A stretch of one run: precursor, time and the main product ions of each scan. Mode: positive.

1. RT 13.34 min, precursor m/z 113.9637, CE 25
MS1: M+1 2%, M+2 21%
68.0495 5
69.0701 5
73.0468 10
79.0211 4
79.0543 4
80.0344 10
90.9479 4
91.0574 100
96.0808 3

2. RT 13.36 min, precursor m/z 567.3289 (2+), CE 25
133.0859 100
173.5460 29
177.1122 49
195.1227 26
202.0777 46
239.1490 22
283.6118 19
327.2013 23
332.9201 20
469.3178 59
505.6161 20
567.3325 75
984.0410 19
1097.7013 25

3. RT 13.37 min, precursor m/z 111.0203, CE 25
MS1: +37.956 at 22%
72.9371 11
87.0041 100
88.0042 4
90.9477 19
96.0093 51
97.0095 50
99.0135 4
106.0148 9
108.9583 10

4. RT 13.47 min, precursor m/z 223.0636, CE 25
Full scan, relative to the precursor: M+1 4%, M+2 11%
113.9636 96
131.9742 44
132.9587 29
141.9584 35
149.0228 26
155.9747 100
156.9824 19
159.9690 76
174.9931 15
177.1273 16
177.9562 57
200.9724 83
202.0777 36
223.0636 55

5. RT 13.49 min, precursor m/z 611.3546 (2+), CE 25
133.0858 100
173.5461 28
177.1121 38
195.1224 18
199.0967 16
202.0777 22
213.1232 40
215.1390 17
239.1490 19
355.0710 15
370.1617 46
398.1564 51
497.2247 17
611.3568 35

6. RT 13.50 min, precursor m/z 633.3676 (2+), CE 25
133.0858 100
173.5485 14
177.1122 38
195.1230 15
202.0777 23
239.1496 14
283.1745 18
287.1495 10
327.2010 17
371.2286 13
465.2278 13
508.2096 36
509.2164 24
633.3693 13

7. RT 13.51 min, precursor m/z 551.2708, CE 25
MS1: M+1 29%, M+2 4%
130.0647 35
144.0802 44
156.0808 56
201.1023 61
202.0777 80
203.1395 35
258.1126 100
272.1766 38
276.1225 34
296.1760 65
300.1705 34
311.3611 34
324.1705 78
333.0331 37

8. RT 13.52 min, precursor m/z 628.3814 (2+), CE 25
133.0859 93
177.1122 26
202.0777 41
213.1234 78
380.1644 21
592.2819 100
593.2826 21
611.3579 56
611.8597 56
612.3608 20
619.8699 69
620.3730 72
620.8737 39
628.3884 37

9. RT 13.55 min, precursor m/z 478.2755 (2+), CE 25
128.1070 24
173.5397 11
173.5486 23
199.1807 17
202.0777 19
227.1748 16
241.1913 67
269.1860 51
325.2132 20
358.2343 100
359.2362 10
394.2352 13
478.2763 49
656.6434 9

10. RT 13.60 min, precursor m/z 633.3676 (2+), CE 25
133.0858 100
173.5461 10
177.1121 31
202.0777 21
239.1494 15
283.1753 20
287.1487 12
327.2025 11
371.2289 11
419.2274 10
508.2105 14
509.2133 14
549.4982 9
633.3710 33

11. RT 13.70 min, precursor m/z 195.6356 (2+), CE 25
72.9371 9
89.0597 5
90.9477 9
112.9667 4
113.9635 100
131.9741 28
138.0661 6
154.9901 5

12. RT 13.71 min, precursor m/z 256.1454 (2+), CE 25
85.0284 100
88.0393 28
93.0699 21
95.0855 22
105.0698 15
144.1017 25
147.5885 30
153.5886 18
160.5964 21
162.1124 72
167.6042 50
174.6120 34
195.6356 48
196.1372 22

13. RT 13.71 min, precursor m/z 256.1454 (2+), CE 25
85.0284 100
88.0393 28
93.0699 22
95.0855 24
105.0698 18
113.9635 21
144.1017 31
147.5885 36
160.5964 26
162.1124 74
167.6043 55
174.6121 46
195.6356 54
424.2522 26

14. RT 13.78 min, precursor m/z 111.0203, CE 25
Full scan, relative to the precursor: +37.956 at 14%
55.0543 3
72.9372 10
87.0041 100
88.0042 4
90.9477 17
96.0093 62
97.0095 47
106.0148 13
108.9582 10
111.0201 4

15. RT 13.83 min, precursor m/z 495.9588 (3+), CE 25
133.0858 100
173.5434 11
177.1119 24
195.1230 12
202.0777 24
283.1730 11
284.0923 20
301.1186 29
302.1026 17
460.1250 12
477.1514 11
910.0970 14
1242.0439 11
1290.9728 12

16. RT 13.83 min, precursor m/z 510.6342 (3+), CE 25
133.0858 100
173.5437 19
177.1120 40
202.0777 19
239.1492 12
283.1080 19
327.2018 13
371.2286 19
415.2542 12
459.2819 14
460.1446 30
461.1492 12
1024.6648 12
1209.2328 12

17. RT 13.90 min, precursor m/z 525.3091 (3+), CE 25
133.0858 100
134.0895 9
173.5432 11
177.1121 44
181.0844 8
195.1223 9
202.0777 23
212.8446 8
281.0535 10
283.1754 15
295.2043 9
327.2008 15
351.0093 9
418.7678 9

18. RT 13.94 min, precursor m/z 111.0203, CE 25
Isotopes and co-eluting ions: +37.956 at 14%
72.9371 9
87.0041 100
88.0042 5
90.9478 14
96.0093 50
97.0095 41
99.0137 4
106.0148 9
108.9583 11

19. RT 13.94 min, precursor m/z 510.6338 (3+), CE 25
133.0858 100
137.0597 14
173.5479 22
177.1121 36
202.0777 33
239.1491 18
284.1114 27
307.6653 13
348.9854 12
460.1444 48
478.1558 19
510.6350 21
541.6428 14
610.8492 13

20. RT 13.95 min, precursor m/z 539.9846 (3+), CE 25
150.9355 48
173.5450 40
177.1122 100
181.3811 39
202.0777 97
210.5193 39
221.1380 58
239.1488 61
283.1755 55
303.2370 42
327.2023 45
406.7066 40
760.6863 46
786.9452 48

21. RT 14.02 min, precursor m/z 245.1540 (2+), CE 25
76.4082 36
85.0284 88
150.9334 58
162.1125 45
165.6966 41
202.0777 100
316.7487 37
324.6755 38
357.1479 44
357.3214 40
364.7965 37
368.2791 51
455.6943 36
459.8937 36

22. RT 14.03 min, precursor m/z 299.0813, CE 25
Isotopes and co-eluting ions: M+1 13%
85.0286 5
95.0857 5
127.9919 30
133.1644 4
151.9772 4
173.9973 100
187.9769 4
193.0157 30
197.0133 10
202.0777 9
216.0314 7
258.0557 4
276.0652 7
294.0757 13

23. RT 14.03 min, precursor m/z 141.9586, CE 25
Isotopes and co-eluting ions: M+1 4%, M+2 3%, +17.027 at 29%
55.0543 66
81.9634 35
85.9849 28
95.0857 46
99.1167 31
100.0241 33
100.0756 100
101.0596 48
108.9483 27
113.0220 28
118.9674 99

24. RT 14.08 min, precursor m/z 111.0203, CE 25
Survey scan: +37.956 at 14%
72.9372 10
77.9988 26
87.0041 100
88.0043 36
90.9477 15
96.0094 4
97.0095 13
108.9583 7

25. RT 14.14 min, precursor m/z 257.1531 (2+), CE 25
81.0700 26
85.0285 96
88.0394 36
95.0856 31
107.0492 19
109.1012 20
144.1018 20
147.5885 54
154.5964 52
161.6043 43
162.1124 100
168.6120 49
175.6199 19
296.1858 22

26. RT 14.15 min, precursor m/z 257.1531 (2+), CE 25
81.0700 25
85.0285 100
88.0394 33
95.0856 27
105.0699 18
144.1018 21
147.5886 40
154.5965 40
155.0981 20
161.6042 23
162.1125 86
168.6121 27
169.1137 17
296.1855 18

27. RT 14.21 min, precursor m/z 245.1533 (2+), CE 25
85.0284 100
88.0393 64
105.0005 32
144.5669 52
150.3038 25
162.1123 65
173.5480 37
199.1515 40
202.0777 67
284.1865 31
298.2020 46
312.2169 98
368.2799 47
408.0791 26

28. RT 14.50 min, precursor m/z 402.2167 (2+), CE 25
162.1124 100
169.1047 7
180.1019 45
202.0777 9
280.1726 23
296.1593 11
301.1548 25
303.1704 25
322.1288 26
340.6828 27
381.2025 27
398.2330 21
402.2158 8
503.2784 21

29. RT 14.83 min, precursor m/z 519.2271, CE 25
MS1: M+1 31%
167.0554 19
202.0777 32
202.8254 12
299.0619 92
300.0617 15
352.9796 14
359.0287 13
407.1671 32
415.0366 26
425.1776 35
443.1886 41
461.1985 13
479.2099 100
503.1107 13

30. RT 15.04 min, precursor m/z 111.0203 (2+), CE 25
72.9372 6
77.9988 29
87.0041 100
88.0042 39
89.5067 8
90.9476 7
96.0093 10
97.0095 9
98.5119 22
99.5121 10
113.9636 81
115.9639 14
131.9742 28
133.9746 6

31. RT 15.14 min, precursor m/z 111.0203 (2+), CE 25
87.0040 100
90.9477 12
96.0093 52
97.0095 37
98.5120 70
99.5121 9
106.0148 13
108.5175 15
111.0203 8
113.9636 66
115.9640 14
131.9742 64
133.9745 11
154.9901 13

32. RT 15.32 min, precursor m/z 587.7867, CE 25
297.1235 10
344.1758 12
346.1913 17
360.2071 39
361.2105 7
390.1812 20
403.1889 11
404.1964 28
419.2201 29
420.2239 5
445.1995 7
462.2020 100
463.2087 78
464.2155 24

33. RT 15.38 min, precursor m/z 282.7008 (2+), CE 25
81.0699 25
89.0597 33
95.0853 31
107.0856 18
109.1016 16
123.1167 22
133.0857 16
150.9278 18
150.9341 26
150.9407 17
173.5456 23
202.0777 37
292.1440 100
482.5842 16

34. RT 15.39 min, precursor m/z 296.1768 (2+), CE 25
81.0699 32
85.0284 100
95.0855 28
105.0697 23
119.0854 20
133.1010 17
144.1017 23
173.5436 24
193.6199 16
202.0777 31
235.6671 31
256.1550 23
296.1770 37
299.0620 64

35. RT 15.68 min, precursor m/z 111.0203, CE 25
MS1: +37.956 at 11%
72.9372 8
77.9988 27
87.0041 100
88.0042 38
90.9477 12
96.0094 4
97.0095 10
108.9582 8

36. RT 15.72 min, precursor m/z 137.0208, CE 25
95.0493 17
109.0107 100

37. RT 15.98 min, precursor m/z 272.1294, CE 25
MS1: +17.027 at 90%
57.8947 37
67.0704 33
81.0700 37
85.1135 33
87.9947 34
153.0185 55
167.9019 32
202.0777 90
207.9723 100
238.0483 39
255.1748 37
258.0346 38

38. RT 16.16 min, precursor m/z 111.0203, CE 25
69.0448 6
72.9372 10
77.9988 28
87.0041 100
88.0043 34
90.9477 14
96.0094 6
97.0096 10
99.9482 4
108.9583 8

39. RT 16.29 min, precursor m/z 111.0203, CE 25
69.0448 7
72.9372 9
77.9988 25
87.0041 100
88.0043 35
90.9477 13
96.0094 5
97.0096 12
108.9582 5

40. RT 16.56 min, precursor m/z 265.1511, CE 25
137.1222 23
150.8819 18
150.9359 21
188.7748 18
192.2450 20
198.0442 46
202.0777 51
210.0442 25
223.0640 36
224.0644 21
225.0426 100
226.0422 35
227.0408 28

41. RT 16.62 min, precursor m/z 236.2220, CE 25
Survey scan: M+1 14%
57.0700 40
59.0492 38
63.9267 35
74.0892 39
84.9210 40
104.9692 36
112.8629 36
159.1169 43
172.9769 55
195.0880 91
202.0777 100
211.8404 37

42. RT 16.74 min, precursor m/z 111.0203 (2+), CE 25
87.0041 100
90.9477 10
96.0093 56
97.0095 37
98.5120 76
99.5121 8
108.5175 14
111.0202 11
113.9636 77
115.9640 17
131.9742 58
133.9746 9
154.9903 19
173.5460 11

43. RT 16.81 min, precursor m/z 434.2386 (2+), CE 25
173.5435 9
202.0777 17
353.2476 28
371.2581 18
381.3152 10
393.2980 100
394.3012 11
416.2288 17
416.7314 14
425.1774 20
425.2339 10
434.2387 13
443.1892 35
444.1930 11

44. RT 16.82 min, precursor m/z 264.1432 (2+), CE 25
96.4895 11
101.4226 12
119.4987 11
172.3824 11
173.5462 15
181.8961 14
182.9282 11
202.0777 29
205.9807 12
223.0638 75
224.0635 14
225.0430 100
226.0433 14
234.1057 12

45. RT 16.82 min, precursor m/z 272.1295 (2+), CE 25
78.6261 39
133.6618 33
136.8795 36
142.4640 31
173.5468 75
202.0777 84
235.1485 49
236.1510 43
254.2844 100
333.7169 40
334.5671 36

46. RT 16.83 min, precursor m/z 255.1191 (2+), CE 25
77.1765 23
77.5667 23
95.0855 23
133.1545 22
134.9367 22
150.9424 23
165.0693 24
173.5485 29
182.0966 28
202.0777 51
213.1462 100
214.1501 23
228.1021 31
234.6060 49

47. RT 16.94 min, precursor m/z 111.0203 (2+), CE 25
87.0041 100
96.0093 44
97.0095 45
98.5120 92
99.0135 12
99.5121 14
106.0147 12
108.5174 22
111.0202 11
113.9636 72
115.9640 16
131.9742 60
133.9745 14
154.9901 20

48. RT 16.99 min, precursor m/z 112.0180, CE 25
76.9775 9
88.0042 100
89.0020 60
97.0095 28
98.0071 32

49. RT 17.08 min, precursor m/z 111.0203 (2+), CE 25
69.0448 8
87.0041 100
90.9478 7
96.0093 49
97.0095 40
98.5120 85
99.5121 14
108.5175 25
111.0201 9
113.9636 71
115.9639 17
131.9742 64
133.9744 10
154.9902 19

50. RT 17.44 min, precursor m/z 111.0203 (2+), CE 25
69.0448 6
77.9988 26
87.0040 100
88.0042 31
89.5068 9
90.9478 8
96.0094 9
97.0095 12
98.5120 26
99.5121 12
113.9636 71
115.9640 17
131.9742 30
133.9746 7

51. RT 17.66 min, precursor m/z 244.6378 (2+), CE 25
145.1009 81
149.5849 27
157.1009 42
161.9869 41
173.5450 100
183.1167 47
185.1324 64
191.6035 27
199.1480 40
200.0999 33
202.0777 68
227.1434 28
281.4437 27
312.0628 28

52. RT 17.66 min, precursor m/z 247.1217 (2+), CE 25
84.1501 13
91.2244 13
95.0853 17
116.9720 13
124.0868 100
144.3058 12
152.9626 12
187.1478 14
202.0777 29
229.1595 12
235.6133 19
236.1156 13
276.4529 13
339.7434 12

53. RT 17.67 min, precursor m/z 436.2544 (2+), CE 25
173.5490 8
202.0777 8
319.2423 6
355.2629 100
356.2664 26
381.3149 4
394.3010 5
395.3016 5
409.1828 21
427.1931 13
445.2028 11
462.2157 9
463.2142 22
464.2162 7

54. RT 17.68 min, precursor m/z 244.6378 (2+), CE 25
85.6085 23
101.9846 25
124.0866 72
145.1013 57
150.9420 25
185.1322 49
202.0777 59
225.6079 32
228.1463 26
234.1157 32
234.6137 100
235.1153 25
235.6140 54
301.2997 26

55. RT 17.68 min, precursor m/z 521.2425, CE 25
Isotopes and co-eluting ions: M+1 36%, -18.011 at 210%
77.9986 29
107.0076 22
114.0911 41
132.9291 29
202.0777 65
223.0641 34
299.0621 46
426.1859 100
439.9606 26
444.1961 44
444.2401 27
462.2069 36

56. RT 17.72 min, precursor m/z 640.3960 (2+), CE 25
355.2631 100
356.2664 20
373.2736 52
374.2772 11
426.1852 9
834.4716 16
835.4756 13
852.4814 19
853.4848 17
855.4883 8
870.4940 12
871.4966 17
872.5012 9
873.5001 12

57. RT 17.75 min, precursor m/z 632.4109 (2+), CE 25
173.5423 6
202.0777 11
355.2637 100
356.2674 35
373.2743 45
374.2777 11
447.2428 14
465.2527 18
614.9008 7
623.4074 13
623.9114 14
632.4119 28
880.3457 6
1087.8939 6

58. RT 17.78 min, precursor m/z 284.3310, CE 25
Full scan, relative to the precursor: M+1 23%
60.0809 1
284.3311 100

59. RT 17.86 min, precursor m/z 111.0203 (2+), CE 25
69.0448 8
77.9988 34
87.0040 100
88.0042 47
88.5033 6
89.5067 11
90.9478 7
97.0095 16
98.5120 20
99.5121 14
113.9635 81
115.9640 22
131.9741 27
154.9900 6

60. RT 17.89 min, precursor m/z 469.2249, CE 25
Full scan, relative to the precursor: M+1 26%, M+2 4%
84.0809 4
371.2580 100
372.2613 22
469.2249 19

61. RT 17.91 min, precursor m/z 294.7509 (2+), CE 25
85.4804 23
99.0182 23
105.6575 24
132.8669 24
155.3671 22
173.5442 100
202.0777 64
220.1292 84
238.1397 96
270.3582 23
277.1800 83
446.0364 24
454.2315 25
501.4514 25

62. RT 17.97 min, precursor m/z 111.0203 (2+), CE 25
69.0447 16
87.0041 100
96.0093 61
97.0095 39
98.5120 87
99.5121 15
106.0147 11
108.5175 26
111.0202 11
113.9636 78
115.9639 24
131.9742 71
133.9747 12
154.9902 23

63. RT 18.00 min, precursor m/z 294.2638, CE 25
59.0493 38
101.0595 43
109.1012 40
115.1120 31
137.0597 98
150.9323 49
150.9438 32
165.8772 32
202.0777 72
220.1296 48
231.1751 31
238.1392 48
249.2062 39
277.1798 100

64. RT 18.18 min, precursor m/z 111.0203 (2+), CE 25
69.0447 15
87.0041 94
96.0093 64
97.0095 47
98.5119 100
99.5120 18
106.0147 15
108.5175 26
111.0202 18
113.9636 82
115.9640 24
131.9742 68
133.9746 12
154.9902 25

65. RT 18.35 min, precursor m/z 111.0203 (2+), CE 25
69.0447 11
77.9988 25
87.0041 100
88.0042 45
89.5068 7
90.9477 7
97.0095 12
98.5120 25
99.5122 14
113.9636 65
115.9639 19
116.9717 7
131.9742 27
133.9746 7

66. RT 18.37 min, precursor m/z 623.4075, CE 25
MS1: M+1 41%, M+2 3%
150.9337 3
150.9401 4
165.0910 100
166.0943 7
202.0777 7
205.1225 5
427.3568 60
428.3603 16
605.3995 5
623.4084 10

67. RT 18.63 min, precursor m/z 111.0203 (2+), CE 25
69.0448 17
87.0041 100
90.9477 10
96.0093 50
97.0095 50
98.5120 83
99.5121 27
108.5175 22
111.0203 15
113.9636 84
115.9639 20
131.9742 58
133.9747 12
154.9901 21

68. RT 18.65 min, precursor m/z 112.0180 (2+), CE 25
88.0042 100
88.5031 23
89.0020 61
97.0094 19
98.0072 16
99.5122 25
100.0111 12
100.5100 20
115.9641 34
116.9717 11
117.9594 28
133.9747 10
135.9699 17
202.0777 16

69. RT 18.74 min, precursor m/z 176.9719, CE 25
55.0042 4
65.0915 4
68.9872 4
82.0945 4
90.0714 4
102.8499 4
121.0283 12
131.0850 6
136.0215 53
149.0232 100
167.2109 5

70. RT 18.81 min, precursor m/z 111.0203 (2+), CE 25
69.0447 17
87.0041 83
96.0093 45
97.0095 51
98.5120 100
99.5122 24
106.0148 10
108.5175 28
111.0203 16
113.9636 64
115.9640 27
131.9742 60
133.9745 12
154.9902 19

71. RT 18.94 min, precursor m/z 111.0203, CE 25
57.9348 4
69.0447 30
72.9371 16
87.0041 100
88.0038 6
90.9479 16
96.0092 47
97.0095 62
99.0135 5
106.0148 21
108.9582 12
111.0201 14

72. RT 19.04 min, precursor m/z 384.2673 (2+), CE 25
129.0546 12
173.5461 16
201.1234 100
202.0777 24
229.1185 27
258.1445 24
268.0558 9
325.9345 10
332.1047 11
503.2841 14
521.4065 17
522.3922 24
539.4181 45
701.1694 10

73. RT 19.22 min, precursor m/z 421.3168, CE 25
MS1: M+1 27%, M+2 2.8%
376.2592 100
377.2624 14
421.3170 23

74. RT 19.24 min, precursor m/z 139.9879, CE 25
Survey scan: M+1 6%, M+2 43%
55.0543 44
83.0855 49
85.1068 27
86.9341 28
88.1128 28
100.0756 100
100.1121 73
101.0596 34
118.9673 89

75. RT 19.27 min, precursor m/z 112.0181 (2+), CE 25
79.1719 8
88.0043 100
88.5031 25
89.0020 47
97.0096 25
98.0072 14
99.5121 33
100.5098 10
115.9640 47
116.9721 10
117.9593 22
118.9677 8
133.9745 19
202.0777 17

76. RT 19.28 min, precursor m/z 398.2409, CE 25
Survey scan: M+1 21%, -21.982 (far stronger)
398.1783 1
398.2408 100

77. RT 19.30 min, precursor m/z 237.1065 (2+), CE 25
74.3679 40
149.9611 41
150.9309 47
150.9374 49
154.9073 39
156.7468 41
172.9776 100
173.5454 55
195.0877 67
202.0777 91
228.8768 44
273.9156 41
371.8583 43
380.6482 41

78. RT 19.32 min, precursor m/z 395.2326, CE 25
376.2595 34
377.2625 100
378.2653 30
395.2333 4

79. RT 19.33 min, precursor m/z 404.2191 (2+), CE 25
150.9306 4
173.5484 4
202.0777 8
302.1867 5
358.2513 5
363.1243 4
376.2598 100
377.2624 17
404.2209 19
430.1780 6
432.1797 74
433.1825 16
434.1751 18
495.8043 3

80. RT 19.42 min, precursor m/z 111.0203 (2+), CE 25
69.0447 12
77.9988 27
87.0041 100
88.0043 51
88.5032 9
89.5068 9
96.0093 10
97.0095 16
98.5120 27
99.5122 16
113.9636 67
115.9640 28
131.9741 32
133.9747 10

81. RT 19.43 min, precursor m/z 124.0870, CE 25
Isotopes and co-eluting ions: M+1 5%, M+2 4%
56.9648 10
68.0117 5
79.0178 16
82.0526 7
96.0445 12
124.0869 100

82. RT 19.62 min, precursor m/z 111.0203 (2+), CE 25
69.0448 25
87.0040 76
96.0093 41
97.0095 54
98.5120 100
99.5121 20
106.0149 17
108.5174 39
111.0201 20
113.9635 60
115.9640 26
131.9742 63
133.9746 18
154.9902 21

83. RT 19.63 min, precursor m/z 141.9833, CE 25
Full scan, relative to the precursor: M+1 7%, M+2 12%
83.0855 44
100.0758 46
100.1123 53
101.0597 52
118.9672 100

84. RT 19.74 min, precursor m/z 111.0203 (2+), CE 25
69.0447 27
87.0040 98
96.0093 62
97.0094 76
98.5119 100
99.5122 22
106.0147 22
108.5175 33
113.9636 89
115.9640 39
131.9741 76
133.9744 25
154.9900 24
173.5482 21

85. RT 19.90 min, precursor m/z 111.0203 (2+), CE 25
69.0447 24
87.0040 100
96.0092 46
97.0095 67
98.5119 96
99.5122 21
106.0148 13
108.5175 40
111.0201 17
113.9636 80
115.9639 26
131.9741 74
133.9744 20
154.9901 27

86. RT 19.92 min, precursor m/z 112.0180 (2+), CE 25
97.0095 100
98.0072 68
99.5123 43
100.0113 27
100.5098 26
106.0148 23
108.5176 47
109.5153 33
115.9640 55
117.9594 19
133.9747 34
135.9703 22
173.5476 18
202.0777 27

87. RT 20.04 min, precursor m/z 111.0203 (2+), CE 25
69.0448 18
77.9988 29
87.0041 100
88.0043 62
88.5032 14
89.5069 11
90.9478 10
97.0095 24
98.5120 27
99.5122 24
113.9637 69
115.9640 34
131.9742 22
133.9746 11

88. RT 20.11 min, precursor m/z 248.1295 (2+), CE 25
78.5628 15
124.0867 100
152.8939 15
173.5415 45
202.0777 33
204.4927 14
225.0432 23
232.9503 18
236.2176 14
288.5441 15
321.1287 14
333.5909 14
424.6376 15
470.8506 16

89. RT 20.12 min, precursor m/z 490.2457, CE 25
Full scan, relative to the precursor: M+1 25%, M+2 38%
75.0098 42
143.9170 36
150.9308 48
150.9378 51
171.0619 38
202.0777 100
276.9068 36
357.2790 87
412.1983 55
430.2126 53
436.1158 42
448.2213 68
449.2218 90
450.2194 38

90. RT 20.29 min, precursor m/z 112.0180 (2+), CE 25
88.0042 100
88.5032 39
89.0020 60
97.0095 34
98.0075 18
99.5121 32
100.5098 21
115.9640 58
117.9593 21
118.9673 11
133.9749 15
135.9695 13
173.5462 14
202.0777 22

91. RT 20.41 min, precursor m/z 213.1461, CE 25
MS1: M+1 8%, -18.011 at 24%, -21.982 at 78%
124.9677 19
129.8350 15
131.9302 29
148.9686 18
149.9404 45
150.9363 21
156.0222 18
202.0777 41
213.1460 100

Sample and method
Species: Homo sapiens
MS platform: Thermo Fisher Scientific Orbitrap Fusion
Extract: methanol
Material: infant stool
Clinical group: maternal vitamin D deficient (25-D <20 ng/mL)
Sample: chromatography: Reversed phase; Phenomenex Luna C18 (100 mm x 1 mm, 3-micron, 100 angstrom Pore); sample source: Infant Stool MS Ionization; vitamin d status: Low
Dataset: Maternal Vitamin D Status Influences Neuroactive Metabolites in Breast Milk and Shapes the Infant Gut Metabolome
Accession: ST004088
